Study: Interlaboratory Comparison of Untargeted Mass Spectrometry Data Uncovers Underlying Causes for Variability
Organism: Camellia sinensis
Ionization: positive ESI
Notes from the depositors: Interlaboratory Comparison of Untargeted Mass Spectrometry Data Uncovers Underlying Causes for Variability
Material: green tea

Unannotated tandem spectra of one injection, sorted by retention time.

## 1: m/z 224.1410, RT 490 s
165.055 <1000>,
93.070 <327>,
121.065 <250>,
166.059 <139>,
79.054 <73>,
101.950 <67>,
58.065 <61>,
119.050 <48>

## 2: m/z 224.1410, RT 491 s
165.056 <1000>,
93.071 <358>,
121.066 <350>,
79.054 <130>,
166.059 <83>,
58.065 <57>

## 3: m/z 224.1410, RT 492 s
165.056 <1000>,
93.071 <421>,
121.065 <262>,
166.058 <138>,
119.050 <54>,
101.951 <42>

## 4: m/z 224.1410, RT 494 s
165.055 <1000>,
93.070 <314>,
121.065 <285>,
79.055 <79>,
166.057 <68>,
101.949 <62>,
122.069 <44>

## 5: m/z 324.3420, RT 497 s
284.293 <1000>,
285.103 <526>,
245.879 <520>,
282.316 <474>

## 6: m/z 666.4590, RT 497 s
184.074 <1000>,
185.077 <83>

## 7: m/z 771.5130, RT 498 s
184.073 <1000>,
756.556 <326>,
594.458 <195>,
609.445 <189>,
757.535 <115>

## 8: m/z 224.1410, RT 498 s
165.055 <1000>,
121.065 <329>,
93.070 <322>,
166.058 <103>,
79.055 <70>,
119.047 <56>

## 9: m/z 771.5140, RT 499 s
184.073 <1000>,
756.550 <460>,
593.462 <175>,
594.457 <166>,
335.257 <102>,
757.546 <93>

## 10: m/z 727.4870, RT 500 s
727.460 <1000>,
727.543 <9>

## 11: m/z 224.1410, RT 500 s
165.055 <1000>,
121.066 <332>,
93.070 <291>,
166.059 <113>,
79.055 <105>,
100.112 <80>,
182.962 <61>

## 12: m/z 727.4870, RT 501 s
184.075 <1000>

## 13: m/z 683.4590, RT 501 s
184.074 <1000>

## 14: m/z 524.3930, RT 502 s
184.074 <1000>,
104.108 <769>,
506.362 <359>,
507.365 <100>,
185.076 <58>,
105.111 <56>

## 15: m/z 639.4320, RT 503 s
623.513 <1000>

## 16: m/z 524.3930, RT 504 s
184.073 <1000>,
104.108 <754>,
506.358 <377>,
507.362 <118>,
185.077 <71>

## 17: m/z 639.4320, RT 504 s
497.391 <1000>,
177.115 <479>,
341.336 <449>,
623.437 <408>

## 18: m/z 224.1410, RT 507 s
165.055 <1000>,
93.070 <279>,
121.065 <276>,
166.059 <73>

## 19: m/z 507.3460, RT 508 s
426.140 <1000>,
195.004 <933>,
371.162 <882>,
424.148 <637>,
313.273 <590>,
176.992 <371>,
367.319 <358>,
425.146 <223>,
385.113 <220>,
372.165 <199>,
415.226 <188>,
489.262 <170>,
416.223 <162>,
427.146 <151>,
428.145 <127>,
387.138 <127>,
260.105 <117>,
353.268 <111>,
383.121 <111>,
269.042 <101>,
229.139 <89>,
188.110 <86>,
158.920 <78>,
425.171 <78>,
490.329 <77>,
444.160 <72>,
444.144 <70>,
171.101 <68>

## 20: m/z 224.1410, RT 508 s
165.055 <1000>,
93.070 <397>,
121.065 <291>,
166.058 <106>,
79.056 <81>,
58.065 <47>,
94.072 <41>,
119.049 <40>

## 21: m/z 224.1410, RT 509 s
165.055 <1000>,
93.071 <372>,
121.066 <260>,
166.058 <124>,
79.054 <62>,
60.081 <61>,
100.113 <54>,
94.073 <52>

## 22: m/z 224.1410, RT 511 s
165.055 <1000>,
93.070 <267>,
121.065 <250>,
166.058 <65>,
79.053 <61>,
94.074 <42>,
119.049 <41>

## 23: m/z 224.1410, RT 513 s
165.055 <1000>,
93.070 <386>,
121.065 <262>,
166.057 <84>,
79.055 <54>

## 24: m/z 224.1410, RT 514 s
165.055 <1000>,
93.071 <488>,
121.066 <334>,
79.055 <133>,
166.056 <85>,
122.068 <52>,
100.114 <45>

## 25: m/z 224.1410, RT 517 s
165.055 <1000>,
93.071 <296>,
121.066 <227>,
166.060 <134>,
79.054 <99>,
60.080 <72>,
119.052 <63>,
122.069 <42>

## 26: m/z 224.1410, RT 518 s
165.055 <1000>,
121.066 <347>,
93.070 <284>,
166.058 <147>,
79.055 <115>,
100.111 <66>,
119.048 <51>,
58.066 <50>,
60.081 <46>

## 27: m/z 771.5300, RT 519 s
609.452 <1000>,
610.454 <471>,
611.458 <137>,
184.075 <117>,
591.438 <80>

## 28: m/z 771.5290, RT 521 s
609.451 <1000>,
610.455 <480>,
611.461 <122>,
184.074 <113>,
591.441 <61>,
753.498 <41>

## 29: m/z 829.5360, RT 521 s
184.074 <1000>,
812.555 <134>,
573.494 <120>,
813.547 <117>,
535.281 <90>,
573.464 <78>

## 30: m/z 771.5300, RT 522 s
609.451 <1000>,
610.454 <454>,
611.459 <113>,
184.075 <97>,
591.442 <67>,
753.493 <55>

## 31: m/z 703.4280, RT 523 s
184.074 <1000>,
519.293 <248>,
425.189 <228>,
527.373 <137>,
425.234 <136>,
520.279 <133>

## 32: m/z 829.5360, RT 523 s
184.073 <1000>,
812.538 <282>,
573.489 <143>,
425.214 <128>,
813.552 <122>,
535.285 <122>,
426.215 <104>

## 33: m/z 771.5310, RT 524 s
609.451 <1000>,
610.455 <427>,
184.074 <163>,
611.454 <154>,
591.444 <51>,
425.219 <48>

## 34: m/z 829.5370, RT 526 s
426.218 <1000>,
425.214 <901>,
427.219 <295>,
184.075 <124>,
428.226 <46>

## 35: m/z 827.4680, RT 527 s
425.215 <1000>,
426.218 <246>

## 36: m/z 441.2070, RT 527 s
154.091 <1000>,
139.036 <926>,
254.245 <793>,
123.119 <786>,
358.149 <745>,
123.044 <624>,
214.144 <598>,
111.044 <598>,
399.212 <465>,
81.078 <461>,
400.247 <420>,
129.077 <347>,
401.147 <347>,
269.230 <343>,
157.090 <330>,
248.122 <284>,
344.829 <277>,
125.097 <243>,
177.108 <243>,
275.200 <236>,
233.215 <232>

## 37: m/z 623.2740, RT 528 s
605.240 <1000>,
606.242 <532>,
545.219 <267>,
546.225 <111>,
607.240 <88>,
607.436 <85>,
573.213 <72>,
607.263 <43>

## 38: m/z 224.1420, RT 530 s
165.056 <1000>,
93.071 <392>,
121.066 <338>,
79.055 <127>,
166.057 <123>,
58.064 <48>,
100.114 <46>

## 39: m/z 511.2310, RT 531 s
339.289 <1000>,
371.163 <522>,
340.292 <347>

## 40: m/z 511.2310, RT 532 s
339.288 <1000>,
340.292 <352>,
372.165 <173>,
371.166 <160>,
371.147 <106>,
475.273 <85>,
468.299 <82>,
496.297 <64>,
386.293 <57>

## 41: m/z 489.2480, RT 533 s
105.071 <1000>,
371.161 <152>,
119.049 <151>,
106.073 <94>,
339.285 <64>,
473.116 <58>,
369.175 <43>,
410.129 <41>

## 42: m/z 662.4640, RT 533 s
184.073 <1000>,
185.076 <66>

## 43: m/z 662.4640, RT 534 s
184.074 <1000>,
185.077 <72>

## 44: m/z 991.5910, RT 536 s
871.493 <1000>

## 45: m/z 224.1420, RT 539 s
165.054 <1000>,
121.065 <424>,
93.071 <401>,
166.058 <128>,
79.054 <111>,
100.113 <70>,
119.049 <68>

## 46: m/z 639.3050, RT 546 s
579.263 <1000>,
497.386 <526>,
566.251 <452>,
580.265 <325>,
133.087 <265>,
498.383 <170>,
229.138 <151>,
623.501 <141>,
498.406 <126>,
283.257 <105>,
565.244 <103>,
177.112 <102>,
625.449 <98>,
607.252 <94>,
521.118 <90>,
624.515 <86>

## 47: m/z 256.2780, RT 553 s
88.077 <1000>,
102.092 <435>,
136.930 <304>,
144.144 <239>,
116.109 <221>,
71.087 <198>

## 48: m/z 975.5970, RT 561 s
975.564 <1000>,
974.555 <7>,
975.715 <6>

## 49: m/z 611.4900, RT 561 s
335.258 <1000>,
333.242 <825>,
259.205 <769>,
593.458 <663>,
594.462 <381>,
241.193 <312>,
336.260 <271>,
519.412 <269>,
161.134 <213>,
261.219 <208>,
537.427 <206>,
159.118 <184>,
135.118 <147>,
337.269 <144>,
173.133 <120>,
538.441 <109>,
334.243 <107>,
133.101 <105>,
541.393 <101>,
529.393 <100>,
121.100 <99>,
175.152 <99>,
595.461 <93>,
163.147 <91>,
149.132 <91>,
325.246 <88>,
260.207 <85>,
520.423 <83>

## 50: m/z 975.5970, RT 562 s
975.564 <1000>,
975.656 <23>,
975.473 <10>

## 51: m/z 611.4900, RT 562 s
335.257 <1000>,
593.458 <620>,
259.205 <594>,
333.241 <570>,
519.420 <295>,
594.459 <292>,
241.192 <274>,
336.262 <251>,
334.244 <174>,
161.134 <161>,
261.221 <156>,
537.430 <148>,
257.191 <140>,
147.118 <137>,
135.117 <126>,
260.211 <112>,
175.149 <111>,
133.099 <106>,
173.133 <103>,
95.086 <96>,
337.273 <93>,
159.117 <90>,
187.149 <88>,
215.179 <70>,
541.380 <70>,
109.103 <69>,
501.356 <68>,
231.209 <63>
